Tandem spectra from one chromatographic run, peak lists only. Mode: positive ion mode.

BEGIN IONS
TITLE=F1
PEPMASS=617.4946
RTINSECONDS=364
123.081 15
149.098 15
267.212 16
316.223 28
320.254 100
321.258 44
363.186 14
380.357 15
381.219 15
406.220 17
420.303 19
474.151 13
485.261 14
517.258 13
END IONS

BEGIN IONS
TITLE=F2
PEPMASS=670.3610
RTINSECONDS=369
104.110 11
177.014 10
184.073 100
185.076 10
257.101 11
318.242 12
320.257 26
370.182 10
373.204 13
428.243 19
465.364 10
579.185 10
652.390 12
668.395 10
END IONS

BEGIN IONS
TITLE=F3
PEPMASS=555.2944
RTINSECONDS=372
104.108 2
145.051 2
177.029 5
178.032 3
233.090 23
245.084 2
251.098 2
289.101 2
289.154 100
290.156 12
291.195 2
307.164 14
308.168 2
399.255 2
END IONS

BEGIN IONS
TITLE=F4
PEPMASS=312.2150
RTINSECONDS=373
98.986 100
104.111 21
105.068 21
112.989 22
114.996 19
121.100 25
132.999 21
134.018 20
142.054 20
167.041 23
179.147 19
192.960 29
210.965 20
238.114 21
END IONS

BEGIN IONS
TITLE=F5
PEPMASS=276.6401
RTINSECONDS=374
104.108 75
112.989 52
131.003 39
148.033 36
149.030 50
158.035 31
162.953 45
167.054 31
172.068 32
181.027 42
184.073 100
192.960 40
198.965 72
210.966 51
END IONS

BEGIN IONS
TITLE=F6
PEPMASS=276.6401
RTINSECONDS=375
112.994 45
130.028 40
142.942 38
157.970 37
162.945 65
163.022 36
169.129 40
184.073 100
205.121 45
222.980 38
224.099 47
233.056 41
240.097 37
244.022 36
END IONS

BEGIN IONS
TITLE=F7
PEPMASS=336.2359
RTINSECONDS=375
104.104 15
107.091 19
124.046 20
139.106 14
148.007 19
149.025 19
154.945 15
158.035 18
162.918 19
180.088 14
184.074 29
210.959 14
220.130 100
285.132 15
END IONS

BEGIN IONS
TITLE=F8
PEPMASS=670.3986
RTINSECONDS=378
104.108 3
124.999 7
184.072 100
185.075 11
186.070 4
333.187 3
349.229 3
357.223 3
358.193 4
376.215 4
482.359 4
483.360 6
506.372 3
652.420 3
END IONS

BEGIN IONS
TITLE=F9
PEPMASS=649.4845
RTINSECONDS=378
104.109 11
165.110 20
184.075 15
220.130 8
291.249 8
318.240 17
322.274 9
334.213 9
336.251 100
337.253 14
352.252 8
539.268 8
646.422 34
647.419 30
END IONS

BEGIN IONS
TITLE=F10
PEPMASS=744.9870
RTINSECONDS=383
104.105 13
318.244 33
482.359 13
501.326 19
504.341 100
505.352 23
506.339 13
507.344 11
512.360 15
674.358 11
742.016 20
742.472 10
742.511 11
743.483 12
END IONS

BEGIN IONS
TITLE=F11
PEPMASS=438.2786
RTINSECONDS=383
155.010 8
173.138 5
173.161 6
177.088 5
177.130 5
259.112 6
263.164 5
266.284 100
267.287 30
284.300 22
332.253 5
364.257 27
419.299 5
423.333 6
END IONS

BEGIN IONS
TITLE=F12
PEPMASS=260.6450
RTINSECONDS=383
104.107 100
124.999 27
136.930 21
158.037 22
162.948 67
172.952 23
180.953 58
184.074 58
193.964 20
210.967 58
228.980 43
236.977 25
240.025 33
258.046 19
END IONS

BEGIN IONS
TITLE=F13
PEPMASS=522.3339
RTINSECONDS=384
104.107 48
118.088 32
146.987 17
184.073 100
185.071 37
209.076 19
217.085 15
226.087 16
295.190 15
330.015 15
350.348 16
397.296 15
447.254 16
494.250 21
END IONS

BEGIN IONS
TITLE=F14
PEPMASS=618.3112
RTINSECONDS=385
100.852 7
104.108 9
146.981 16
318.236 7
320.249 8
345.130 7
435.270 63
436.271 26
437.212 6
441.232 8
489.297 8
518.317 10
559.264 100
560.263 19
END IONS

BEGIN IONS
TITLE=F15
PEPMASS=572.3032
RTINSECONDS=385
104.107 47
117.073 18
172.037 17
296.206 22
323.145 19
408.272 36
437.213 17
445.265 56
456.850 17
469.804 18
478.318 18
490.248 19
504.335 28
570.327 100
END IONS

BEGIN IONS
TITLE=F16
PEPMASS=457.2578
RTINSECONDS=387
95.086 74
125.005 74
125.056 78
135.052 73
149.132 78
162.139 77
184.074 77
189.130 87
189.168 87
206.056 76
238.129 100
339.292 81
379.293 80
403.137 80
END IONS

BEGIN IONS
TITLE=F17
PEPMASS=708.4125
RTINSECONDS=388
184.072 100
185.009 10
185.075 16
315.200 10
377.168 10
385.196 10
387.292 11
437.172 10
445.173 10
461.213 12
484.358 10
525.218 10
552.248 10
662.315 14
END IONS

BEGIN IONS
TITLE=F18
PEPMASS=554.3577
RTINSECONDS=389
158.082 9
184.073 100
185.076 9
221.052 9
221.079 10
251.111 9
282.159 9
349.164 13
359.119 10
364.179 10
464.428 10
514.328 10
552.327 10
554.363 9
END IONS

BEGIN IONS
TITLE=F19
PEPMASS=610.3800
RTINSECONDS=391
98.980 4
101.116 5
104.106 6
107.083 5
155.012 4
184.073 100
185.072 6
303.190 4
329.083 4
341.209 5
347.252 4
483.334 4
553.292 14
554.298 10
END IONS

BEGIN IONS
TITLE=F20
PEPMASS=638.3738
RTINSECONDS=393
169.084 5
177.035 4
184.073 100
185.075 9
200.952 4
281.133 4
347.271 4
376.195 4
402.689 4
423.227 9
424.228 11
485.269 4
526.328 6
635.432 5
END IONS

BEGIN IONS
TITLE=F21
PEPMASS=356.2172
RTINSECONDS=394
109.064 17
137.059 100
137.133 19
138.065 23
139.005 16
147.122 31
165.092 17
167.046 16
188.996 16
189.127 25
192.887 18
199.027 17
236.990 24
320.260 24
END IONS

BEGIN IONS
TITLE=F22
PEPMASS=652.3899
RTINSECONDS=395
124.117 2
125.007 2
139.111 2
141.170 2
158.967 2
184.073 100
185.076 15
318.237 2
320.260 2
332.141 2
339.193 2
482.363 2
618.384 2
650.404 4
END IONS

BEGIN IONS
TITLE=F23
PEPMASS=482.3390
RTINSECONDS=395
104.107 100
105.109 12
125.000 18
150.033 10
156.978 11
158.967 10
184.073 86
199.170 12
259.182 11
269.115 12
327.187 11
355.219 12
379.751 12
467.276 11
END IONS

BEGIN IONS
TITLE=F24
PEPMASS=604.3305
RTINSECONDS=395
104.106 20
167.075 20
184.074 100
196.075 32
419.279 30
424.692 20
543.266 28
543.298 23
545.286 53
545.913 20
546.287 21
547.295 34
559.301 19
602.349 20
END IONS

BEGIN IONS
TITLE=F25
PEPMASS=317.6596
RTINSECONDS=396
112.013 61
130.030 59
135.076 91
145.022 59
147.117 78
154.836 59
158.035 59
167.043 100
170.995 92
189.007 72
251.146 71
254.993 78
258.042 60
296.059 90
END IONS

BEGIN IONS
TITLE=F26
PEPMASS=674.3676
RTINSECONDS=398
184.071 100
266.097 24
307.268 29
336.918 24
341.308 25
381.222 22
464.359 20
489.325 21
491.341 20
582.384 21
613.312 55
615.319 85
672.395 22
672.440 54
END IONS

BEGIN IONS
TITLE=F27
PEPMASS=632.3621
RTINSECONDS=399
184.072 76
293.213 29
305.147 23
321.124 24
337.172 26
339.130 25
360.921 31
402.242 23
449.322 44
526.318 34
573.318 100
573.399 26
574.321 35
630.412 43
END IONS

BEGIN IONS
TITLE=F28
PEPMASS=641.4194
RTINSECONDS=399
133.084 26
184.071 100
185.080 20
204.118 16
227.200 70
228.204 23
340.121 14
343.694 15
407.223 19
504.107 15
517.276 19
575.356 14
575.431 15
581.251 15
END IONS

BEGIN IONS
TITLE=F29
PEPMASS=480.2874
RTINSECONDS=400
104.107 35
127.103 9
184.070 12
188.124 11
228.193 10
265.261 14
285.280 17
294.114 10
308.293 40
339.289 100
340.290 14
341.303 60
342.307 15
478.319 12
END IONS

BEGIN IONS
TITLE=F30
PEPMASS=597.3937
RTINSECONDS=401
137.102 7
175.110 7
184.072 100
185.076 14
227.200 64
228.205 17
239.082 7
320.255 8
341.294 7
354.170 7
363.227 8
366.229 8
413.735 7
531.346 15
END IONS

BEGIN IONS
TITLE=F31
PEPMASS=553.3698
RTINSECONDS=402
109.098 14
110.063 16
116.068 33
140.070 14
147.037 15
227.198 100
228.206 28
233.101 15
237.053 14
261.112 14
339.226 14
354.241 14
387.218 15
504.152 15
END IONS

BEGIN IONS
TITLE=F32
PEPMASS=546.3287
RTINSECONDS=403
146.981 60
240.102 14
319.146 21
320.141 14
341.305 100
342.304 21
363.284 17
440.123 16
461.328 26
464.351 18
479.312 24
487.130 15
487.279 71
546.334 45
END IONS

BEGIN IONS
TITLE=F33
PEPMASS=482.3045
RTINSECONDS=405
104.105 25
105.117 8
124.016 6
155.010 11
184.071 18
216.059 8
227.199 13
267.263 9
310.309 20
311.320 12
341.304 100
342.308 28
343.306 5
343.329 6
END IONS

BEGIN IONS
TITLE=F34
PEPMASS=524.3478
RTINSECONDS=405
155.010 25
184.073 100
185.077 22
216.979 13
227.198 12
319.183 9
341.303 68
342.308 13
375.048 11
454.309 12
465.238 22
481.312 11
485.321 14
506.244 9
END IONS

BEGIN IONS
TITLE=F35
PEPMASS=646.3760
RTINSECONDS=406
104.107 29
184.073 92
286.988 25
335.130 25
364.684 18
368.174 17
369.156 21
445.286 17
461.318 24
463.342 33
479.290 17
541.390 20
587.329 100
588.328 27
END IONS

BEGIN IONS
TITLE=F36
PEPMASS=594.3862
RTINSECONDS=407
104.107 10
107.966 6
160.060 10
184.073 100
185.077 12
286.686 5
311.210 8
312.228 7
317.205 8
355.241 5
505.224 6
520.380 6
591.359 7
592.357 5
END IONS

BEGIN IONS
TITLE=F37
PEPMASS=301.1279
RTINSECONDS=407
104.109 50
112.990 44
118.923 15
125.002 21
136.934 28
154.941 27
162.946 25
172.954 14
180.960 16
184.073 100
192.955 27
198.967 37
210.970 21
258.046 16
END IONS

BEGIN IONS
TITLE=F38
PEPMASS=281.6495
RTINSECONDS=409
91.052 21
104.107 38
112.009 22
112.992 51
124.998 31
139.034 24
149.024 28
150.033 22
158.038 42
159.047 23
166.060 22
184.074 100
192.957 41
210.968 42
END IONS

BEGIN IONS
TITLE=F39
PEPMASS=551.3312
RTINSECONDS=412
95.050 39
100.044 46
125.074 40
158.962 41
160.133 41
184.075 100
335.188 68
361.095 43
383.172 39
408.836 43
436.778 41
465.330 39
489.284 49
489.364 39
END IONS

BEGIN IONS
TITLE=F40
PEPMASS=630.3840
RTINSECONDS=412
138.090 20
146.982 34
184.072 68
213.118 21
382.008 22
426.692 22
443.760 21
445.330 36
447.341 49
569.318 38
570.335 28
571.335 100
572.344 52
630.390 25
END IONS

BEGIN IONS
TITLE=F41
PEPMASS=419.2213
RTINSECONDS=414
123.079 80
150.128 88
171.075 78
173.125 80
181.120 100
199.088 65
209.130 63
239.088 70
241.087 77
241.155 72
266.292 64
293.134 88
351.653 74
371.209 70
END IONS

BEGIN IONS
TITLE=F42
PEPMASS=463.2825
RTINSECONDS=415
123.039 41
137.093 31
184.075 100
203.150 40
231.112 38
253.042 39
259.195 37
266.003 40
275.166 36
281.157 30
284.169 33
301.221 30
328.109 30
378.204 52
END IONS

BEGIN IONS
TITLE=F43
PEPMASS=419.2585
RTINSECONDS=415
104.108 62
127.106 60
184.074 51
191.034 57
213.162 59
261.160 55
294.251 62
308.159 52
335.188 100
337.213 58
353.204 65
371.228 58
401.166 59
417.287 52
END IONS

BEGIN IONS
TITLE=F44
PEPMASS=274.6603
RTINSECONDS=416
104.108 74
112.991 57
118.922 25
124.996 22
130.999 24
162.946 49
180.956 40
184.073 91
192.955 100
198.969 34
210.968 64
228.979 30
236.983 28
254.995 23
END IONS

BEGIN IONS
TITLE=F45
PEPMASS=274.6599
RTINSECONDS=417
104.107 58
112.988 61
131.000 30
136.930 72
154.940 51
162.944 66
180.953 57
184.070 70
192.957 100
210.965 33
228.974 66
236.981 37
240.028 36
254.990 42
END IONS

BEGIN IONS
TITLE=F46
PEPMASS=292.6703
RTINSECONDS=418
104.107 80
136.931 82
154.944 29
162.945 52
180.959 33
184.074 100
192.954 77
198.969 39
210.967 81
211.939 34
228.978 52
244.023 30
254.989 40
284.176 48
END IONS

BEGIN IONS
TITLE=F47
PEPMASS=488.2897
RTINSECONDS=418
120.964 4
145.997 4
176.992 49
177.996 4
178.997 4
195.003 12
294.311 5
295.316 5
365.302 11
417.234 5
427.260 4
445.269 100
446.270 22
447.276 4
END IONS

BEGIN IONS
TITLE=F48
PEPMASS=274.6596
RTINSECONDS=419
104.112 42
110.975 27
131.001 41
136.934 69
146.011 34
152.947 30
154.941 42
162.947 39
180.958 49
184.073 47
192.954 100
226.016 26
228.982 32
230.958 26
END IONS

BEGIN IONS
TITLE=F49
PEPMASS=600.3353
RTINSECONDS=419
104.110 36
137.141 21
138.057 17
158.959 17
184.070 18
256.896 17
310.027 16
473.298 100
474.305 50
491.373 17
499.239 18
532.374 99
533.367 35
582.489 20
END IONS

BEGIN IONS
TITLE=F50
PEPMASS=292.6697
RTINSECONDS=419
92.120 15
104.105 25
118.919 32
121.023 18
136.931 54
149.035 17
154.940 44
172.952 17
184.073 39
192.955 85
198.966 29
210.967 100
228.147 16
236.991 25
END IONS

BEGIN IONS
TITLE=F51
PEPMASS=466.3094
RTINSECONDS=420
98.984 4
136.014 2
142.025 3
155.010 9
184.070 2
294.315 100
295.319 29
312.324 29
313.329 8
313.375 2
314.331 2
392.291 7
394.292 3
448.316 4
END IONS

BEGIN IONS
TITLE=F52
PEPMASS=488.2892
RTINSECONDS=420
120.967 14
145.998 13
176.990 22
185.075 6
195.002 12
210.976 5
291.284 6
302.178 5
307.152 5
417.240 8
445.268 100
446.271 18
447.279 6
485.318 6
END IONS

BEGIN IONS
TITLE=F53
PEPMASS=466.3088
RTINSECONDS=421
98.983 10
155.011 7
168.079 6
184.070 6
263.943 8
294.315 100
294.355 7
295.319 57
312.322 35
314.331 7
351.240 7
392.290 17
435.294 6
466.307 7
END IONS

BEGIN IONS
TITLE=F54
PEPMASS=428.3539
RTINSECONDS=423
109.101 92
123.115 60
129.068 56
143.087 65
147.116 55
161.127 69
163.151 56
184.075 100
187.146 54
209.053 59
271.091 57
311.303 57
315.667 54
409.337 57
END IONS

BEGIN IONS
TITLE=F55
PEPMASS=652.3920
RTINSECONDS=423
138.055 4
184.074 100
185.076 12
185.114 4
187.083 4
198.149 5
226.951 7
250.932 4
251.159 5
469.355 17
471.342 4
590.341 5
595.359 6
650.410 7
END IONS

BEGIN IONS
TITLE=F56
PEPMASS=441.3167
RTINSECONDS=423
95.083 51
109.102 62
145.104 67
148.118 57
149.055 51
163.146 51
173.100 62
184.072 83
185.134 54
265.073 56
269.183 100
289.145 59
299.240 65
306.168 54
END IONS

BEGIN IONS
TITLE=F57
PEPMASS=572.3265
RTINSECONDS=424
167.075 7
178.056 8
184.072 100
185.078 13
243.798 9
245.062 25
436.220 7
461.256 9
464.351 7
482.269 7
491.330 11
535.784 7
536.374 21
537.369 9
END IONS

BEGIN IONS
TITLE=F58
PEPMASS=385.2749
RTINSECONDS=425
118.090 96
131.085 82
141.030 69
145.098 71
165.028 64
211.138 88
211.207 87
215.142 73
244.143 68
253.108 71
265.038 68
291.039 77
324.323 78
359.126 100
END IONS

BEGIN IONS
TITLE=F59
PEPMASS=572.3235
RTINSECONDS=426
136.092 11
184.073 100
185.071 16
266.201 8
288.167 8
321.770 8
353.301 8
378.882 8
420.151 9
504.267 8
536.361 18
536.375 11
537.361 21
554.363 12
END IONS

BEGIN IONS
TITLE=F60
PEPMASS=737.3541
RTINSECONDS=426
136.060 20
184.074 100
278.208 18
283.018 42
285.135 23
289.149 22
307.149 18
318.259 22
340.289 18
477.354 19
513.254 30
623.355 18
735.440 21
735.502 24
END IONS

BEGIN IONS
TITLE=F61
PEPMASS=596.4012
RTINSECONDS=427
146.982 15
148.125 13
151.085 11
159.117 12
184.074 100
290.079 15
298.103 12
373.297 14
377.234 10
401.229 12
421.291 11
438.319 11
461.960 12
517.361 10
END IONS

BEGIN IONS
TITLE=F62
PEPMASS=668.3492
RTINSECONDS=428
125.059 13
143.069 9
184.074 93
185.077 8
217.105 9
230.102 8
267.266 6
341.300 9
354.305 11
465.335 7
483.370 100
484.373 35
485.375 17
666.427 26
END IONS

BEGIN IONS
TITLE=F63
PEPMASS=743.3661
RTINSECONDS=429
125.061 8
143.069 14
184.073 33
199.093 5
200.950 7
217.109 5
267.268 7
341.304 10
379.926 5
475.361 5
483.371 100
484.373 37
560.368 5
652.368 6
END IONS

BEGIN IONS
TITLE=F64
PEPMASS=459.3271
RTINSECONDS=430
107.088 12
131.085 11
135.080 17
175.113 15
191.111 13
225.164 13
249.075 14
269.192 12
297.212 12
381.276 12
399.292 100
400.299 17
401.296 17
457.328 13
END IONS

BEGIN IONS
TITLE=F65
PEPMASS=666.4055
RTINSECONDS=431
169.059 4
184.074 100
185.076 14
341.307 3
413.658 4
451.256 6
483.368 9
524.372 4
532.367 4
587.323 4
609.318 4
648.424 3
663.467 20
664.465 6
END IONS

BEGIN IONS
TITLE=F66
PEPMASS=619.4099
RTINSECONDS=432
182.115 14
184.072 100
193.003 13
233.089 14
253.156 14
258.116 17
258.955 15
278.032 17
297.204 15
347.115 16
351.239 14
442.184 18
602.406 14
617.390 21
END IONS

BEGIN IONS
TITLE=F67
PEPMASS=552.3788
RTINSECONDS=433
97.100 8
104.108 8
158.961 10
162.946 8
184.071 100
185.075 14
195.096 8
238.996 8
243.938 9
398.273 10
407.303 8
441.348 7
484.384 9
521.307 8
END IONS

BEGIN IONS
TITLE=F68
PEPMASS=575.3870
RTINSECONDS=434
146.983 70
184.072 56
185.068 52
271.051 67
279.151 56
391.324 100
399.210 53
407.343 55
411.894 53
433.712 54
475.354 53
490.248 56
513.538 57
573.345 54
END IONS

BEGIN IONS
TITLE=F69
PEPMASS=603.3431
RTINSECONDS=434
121.065 74
124.074 79
140.072 93
144.067 81
184.076 76
193.130 84
198.073 89
205.123 74
220.038 79
344.720 100
417.337 78
464.826 78
505.255 78
541.320 79
END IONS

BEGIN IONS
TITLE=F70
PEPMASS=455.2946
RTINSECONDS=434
123.114 76
139.036 63
161.094 81
170.100 63
185.114 84
192.069 64
201.081 70
213.129 74
235.159 79
245.117 85
253.155 64
313.111 79
357.160 81
453.308 100
END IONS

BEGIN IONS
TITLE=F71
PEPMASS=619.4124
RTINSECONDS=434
184.072 100
282.904 17
288.177 18
289.148 20
311.258 18
315.199 17
338.316 19
392.049 21
396.023 18
397.339 19
412.258 19
445.255 21
599.382 19
616.450 18
END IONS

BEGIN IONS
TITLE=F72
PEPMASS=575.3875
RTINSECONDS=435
105.068 55
150.025 58
174.952 61
184.073 72
201.112 57
216.990 61
288.922 74
365.661 58
407.258 55
467.301 57
493.006 57
509.307 63
572.351 61
573.364 100
END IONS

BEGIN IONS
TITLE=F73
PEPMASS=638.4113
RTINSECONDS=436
184.073 100
185.073 13
226.948 16
240.135 9
262.912 17
314.104 9
339.290 10
382.174 9
423.232 13
431.286 9
449.056 9
453.349 23
511.402 10
571.368 11
END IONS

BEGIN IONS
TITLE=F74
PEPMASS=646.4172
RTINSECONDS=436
184.074 100
185.069 18
209.041 17
221.149 17
344.173 19
440.389 16
461.262 18
463.415 18
488.245 15
488.298 19
505.725 17
585.348 22
587.317 16
587.362 21
END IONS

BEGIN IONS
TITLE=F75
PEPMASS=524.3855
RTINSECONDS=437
102.049 17
104.107 75
105.072 18
105.111 19
107.962 18
184.071 47
252.052 18
325.098 19
341.306 22
481.326 100
482.337 42
482.860 19
483.374 56
485.377 17
END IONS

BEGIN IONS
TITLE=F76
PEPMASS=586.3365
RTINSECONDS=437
125.003 9
160.983 10
184.073 100
185.074 15
198.087 10
203.104 9
225.979 10
249.200 10
265.143 9
290.100 9
506.966 11
520.353 9
563.363 11
564.354 12
END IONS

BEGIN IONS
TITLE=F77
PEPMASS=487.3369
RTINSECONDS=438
111.116 79
123.075 74
123.112 85
143.076 76
155.012 81
213.118 74
213.159 86
246.144 76
315.158 100
339.659 74
375.197 83
390.020 79
406.229 81
445.367 78
END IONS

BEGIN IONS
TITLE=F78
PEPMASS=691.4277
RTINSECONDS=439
153.091 17
184.075 100
222.104 18
253.099 20
261.147 25
284.907 18
338.318 20
347.672 18
422.199 21
452.261 22
463.992 18
478.320 21
559.800 18
688.439 23
END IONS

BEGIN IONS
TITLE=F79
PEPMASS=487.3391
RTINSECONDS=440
159.113 78
227.208 78
311.038 85
313.210 76
314.088 85
319.148 88
327.222 79
329.123 100
375.293 78
384.158 79
423.352 81
484.320 91
485.300 82
485.375 87
END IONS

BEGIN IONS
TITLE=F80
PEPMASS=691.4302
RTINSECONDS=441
171.065 29
184.072 100
275.205 18
341.306 20
350.195 19
361.170 19
391.864 19
417.894 20
443.742 18
528.419 21
530.411 21
565.453 21
586.366 19
607.311 21
END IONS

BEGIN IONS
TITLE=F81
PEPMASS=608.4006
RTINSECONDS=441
171.127 8
183.054 8
184.074 100
185.074 13
222.086 9
226.948 11
251.177 8
265.111 9
374.209 8
386.266 8
406.087 8
492.370 8
605.383 9
606.416 8
END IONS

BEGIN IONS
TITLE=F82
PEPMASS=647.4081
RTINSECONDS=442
165.099 22
184.071 100
216.167 21
288.919 20
367.171 19
394.990 20
461.276 21
463.338 20
465.347 21
503.240 23
555.282 21
585.351 39
587.359 23
589.349 35
END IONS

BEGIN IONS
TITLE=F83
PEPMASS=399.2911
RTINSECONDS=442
111.042 64
111.076 68
119.086 65
137.130 77
145.101 58
156.946 61
159.117 69
184.083 100
189.031 68
190.957 64
217.105 57
251.149 64
340.274 61
397.303 58
END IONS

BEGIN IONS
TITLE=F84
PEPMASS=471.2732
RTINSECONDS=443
104.109 93
137.055 77
158.962 83
179.058 96
184.076 89
205.117 76
223.137 91
224.903 90
229.047 89
240.046 89
269.102 83
299.167 100
333.207 84
343.228 83
END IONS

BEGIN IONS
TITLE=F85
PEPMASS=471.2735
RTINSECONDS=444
138.136 50
184.072 100
189.171 50
208.946 58
215.095 55
223.140 48
237.123 48
271.127 50
277.180 54
293.183 52
310.904 54
332.184 53
421.274 61
469.314 52
END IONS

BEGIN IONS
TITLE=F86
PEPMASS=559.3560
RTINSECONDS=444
109.102 73
124.086 100
178.114 59
184.076 86
221.180 56
229.023 67
277.187 62
299.259 62
331.159 58
417.187 55
437.106 60
466.721 71
483.228 69
524.361 61
END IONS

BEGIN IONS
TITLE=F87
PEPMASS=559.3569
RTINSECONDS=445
147.122 68
155.032 68
214.944 63
243.097 73
247.172 69
277.071 69
291.179 64
338.892 70
340.899 63
434.887 65
495.308 100
526.811 75
535.296 69
557.378 69
END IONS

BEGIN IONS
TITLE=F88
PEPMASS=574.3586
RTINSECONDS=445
104.106 56
105.111 16
118.974 10
146.983 15
369.336 15
391.315 11
443.246 12
471.276 11
513.233 12
515.310 100
515.734 11
516.310 41
517.316 13
517.323 12
END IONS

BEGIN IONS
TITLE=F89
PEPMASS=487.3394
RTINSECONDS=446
104.106 72
123.079 99
138.099 86
163.015 90
184.076 71
206.085 85
210.916 79
213.165 77
222.024 69
270.043 73
313.270 100
421.164 73
421.283 90
464.343 81
END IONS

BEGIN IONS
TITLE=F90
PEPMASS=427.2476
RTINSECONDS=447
105.066 100
133.108 58
145.105 54
165.126 69
177.160 61
184.072 85
193.097 56
213.084 57
215.180 89
249.160 58
295.190 60
348.954 55
370.259 56
425.307 67
END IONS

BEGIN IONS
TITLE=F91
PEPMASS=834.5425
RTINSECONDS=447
184.001 10
184.073 100
226.956 10
315.154 10
374.314 10
413.270 9
425.218 10
481.346 9
482.359 12
547.317 9
814.552 10
819.609 11
832.521 10
832.577 9
END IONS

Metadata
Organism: Acropora yongei
Instrument: maXis
Preparation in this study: Coral tissue extracted in 70% methanol, amitriptyline standard added, methanol blanks on 96-well plates; UPLC C18 with maXis Q-TOF, positive ESI, data-dependent MS/MS.
Study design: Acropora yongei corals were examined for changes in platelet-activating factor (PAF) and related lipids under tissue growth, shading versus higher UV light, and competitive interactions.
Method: C18 UPLC, positive ESI, maXis Q-TOF
Extract: 70% methanol
Material: coral tissue extract
Study: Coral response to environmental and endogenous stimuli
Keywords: coral, bleaching, growth, ontogeny
